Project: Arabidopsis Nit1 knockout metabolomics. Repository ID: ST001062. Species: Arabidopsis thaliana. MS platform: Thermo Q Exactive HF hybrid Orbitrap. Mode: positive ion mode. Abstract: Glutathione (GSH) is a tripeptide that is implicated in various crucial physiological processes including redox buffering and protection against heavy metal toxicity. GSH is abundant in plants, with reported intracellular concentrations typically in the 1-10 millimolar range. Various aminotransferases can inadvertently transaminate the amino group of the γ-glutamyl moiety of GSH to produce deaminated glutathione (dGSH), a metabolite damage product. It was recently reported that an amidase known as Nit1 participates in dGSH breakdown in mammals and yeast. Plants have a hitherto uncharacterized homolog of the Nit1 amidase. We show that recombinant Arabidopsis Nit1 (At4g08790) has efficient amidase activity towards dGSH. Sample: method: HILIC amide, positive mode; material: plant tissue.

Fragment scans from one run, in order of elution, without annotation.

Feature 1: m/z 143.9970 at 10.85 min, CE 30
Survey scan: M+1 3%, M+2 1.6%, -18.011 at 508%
```
54.247/82
63.717/100
74.036/91
83.367/98
128.790/95
140.864/92
```

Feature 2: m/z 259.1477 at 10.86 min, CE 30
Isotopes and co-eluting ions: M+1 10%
```
55.225/21
62.106/21
67.799/22
71.709/24
78.950/21
84.960/31
128.910/24
212.298/23
216.673/26
216.696/100
```

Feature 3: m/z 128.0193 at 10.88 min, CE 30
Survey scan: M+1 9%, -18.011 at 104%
```
62.453/76
86.956/100
```

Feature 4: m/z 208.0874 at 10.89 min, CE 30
```
384.411/73
648.302/70
712.302/83
1408.602/83
1682.870/87
3679.133/100
```

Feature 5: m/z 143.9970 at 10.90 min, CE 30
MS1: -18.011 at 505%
```
68.997/99
84.955/100
100.072/87
110.886/94
```

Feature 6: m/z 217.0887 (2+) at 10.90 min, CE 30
```
53.039/9
57.070/11
95.049/17
96.052/28
106.048/9
142.996/75
143.999/100
160.022/54
161.026/75
217.089/13
```

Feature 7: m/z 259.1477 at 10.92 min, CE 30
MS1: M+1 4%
```
149.898/51
217.128/52
217.799/100
223.892/60
```

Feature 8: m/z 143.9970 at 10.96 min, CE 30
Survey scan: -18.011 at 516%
```
53.878/99
55.290/75
55.337/77
69.463/86
99.894/88
114.486/100
127.913/83
140.606/84
```

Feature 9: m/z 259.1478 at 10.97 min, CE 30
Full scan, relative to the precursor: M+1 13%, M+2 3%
```
84.960/25
87.526/28
216.687/100
```

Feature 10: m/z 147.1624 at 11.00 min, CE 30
```
72.081/100
73.084/90
113.115/46
123.964/79
130.141/12
```

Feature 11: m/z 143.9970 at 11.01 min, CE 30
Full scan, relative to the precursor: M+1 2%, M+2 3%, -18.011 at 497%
```
71.737/100
92.895/93
```

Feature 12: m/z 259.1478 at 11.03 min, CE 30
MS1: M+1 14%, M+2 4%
```
50.166/49
67.713/53
81.669/50
104.895/54
159.199/55
217.798/100
222.486/57
```

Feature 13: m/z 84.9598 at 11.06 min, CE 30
```
56.965/72
71.952/14
84.960/100
```

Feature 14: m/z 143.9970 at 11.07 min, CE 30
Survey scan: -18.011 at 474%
```
58.691/83
62.328/100
64.495/83
84.784/94
92.710/88
93.914/98
104.244/86
```

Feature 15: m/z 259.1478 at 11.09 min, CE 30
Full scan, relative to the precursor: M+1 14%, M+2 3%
```
52.292/22
78.683/21
110.886/22
118.392/22
191.149/24
216.697/100
```

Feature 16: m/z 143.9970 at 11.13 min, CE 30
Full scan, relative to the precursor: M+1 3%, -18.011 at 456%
```
50.905/96
51.989/84
56.915/83
95.004/86
102.085/83
103.056/88
108.968/85
109.049/100
109.076/88
118.093/92
```

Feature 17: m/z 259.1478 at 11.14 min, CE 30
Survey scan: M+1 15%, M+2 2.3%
```
70.541/51
78.078/47
83.622/45
116.555/41
154.970/71
166.713/42
216.682/100
216.704/94
222.944/49
```

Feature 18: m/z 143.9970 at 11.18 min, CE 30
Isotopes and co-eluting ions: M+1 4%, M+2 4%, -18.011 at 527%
```
53.885/96
57.428/82
71.685/100
79.553/84
```

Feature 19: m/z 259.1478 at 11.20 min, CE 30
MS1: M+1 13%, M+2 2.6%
```
79.065/20
79.679/20
216.697/100
246.335/30
```

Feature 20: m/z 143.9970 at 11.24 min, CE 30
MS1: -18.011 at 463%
```
50.661/93
78.361/100
78.865/100
96.210/90
98.332/91
119.367/92
121.169/86
```

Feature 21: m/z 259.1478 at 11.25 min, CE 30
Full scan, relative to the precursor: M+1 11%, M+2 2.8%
```
50.497/49
51.389/44
52.828/45
66.601/46
73.117/54
77.939/53
85.625/54
144.703/51
154.969/50
253.880/100
```

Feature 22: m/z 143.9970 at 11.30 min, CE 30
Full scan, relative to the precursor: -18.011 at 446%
```
50.035/85
50.922/92
81.974/100
```

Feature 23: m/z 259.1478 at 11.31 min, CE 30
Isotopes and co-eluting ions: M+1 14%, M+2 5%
```
60.929/22
71.072/20
115.119/18
154.969/36
216.066/100
253.879/23
```

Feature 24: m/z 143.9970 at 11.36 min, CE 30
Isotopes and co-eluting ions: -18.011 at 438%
```
51.383/72
54.024/83
54.865/70
55.160/70
55.553/72
57.260/73
60.514/76
68.240/71
86.182/100
```

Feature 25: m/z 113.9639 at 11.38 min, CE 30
```
72.937/100
```

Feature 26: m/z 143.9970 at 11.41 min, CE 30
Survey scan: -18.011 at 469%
```
58.450/90
65.912/86
84.551/85
118.198/100
```

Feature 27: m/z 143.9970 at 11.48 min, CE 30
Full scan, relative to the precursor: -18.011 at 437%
```
55.752/92
77.675/98
82.792/88
94.116/83
107.162/100
122.282/89
```

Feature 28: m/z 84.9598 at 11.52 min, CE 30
```
56.965/62
71.952/13
84.960/100
```

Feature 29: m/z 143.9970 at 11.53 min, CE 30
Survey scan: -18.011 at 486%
```
70.195/88
77.293/100
134.733/92
```

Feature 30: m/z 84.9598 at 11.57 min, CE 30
```
56.965/73
71.952/12
84.960/100
```
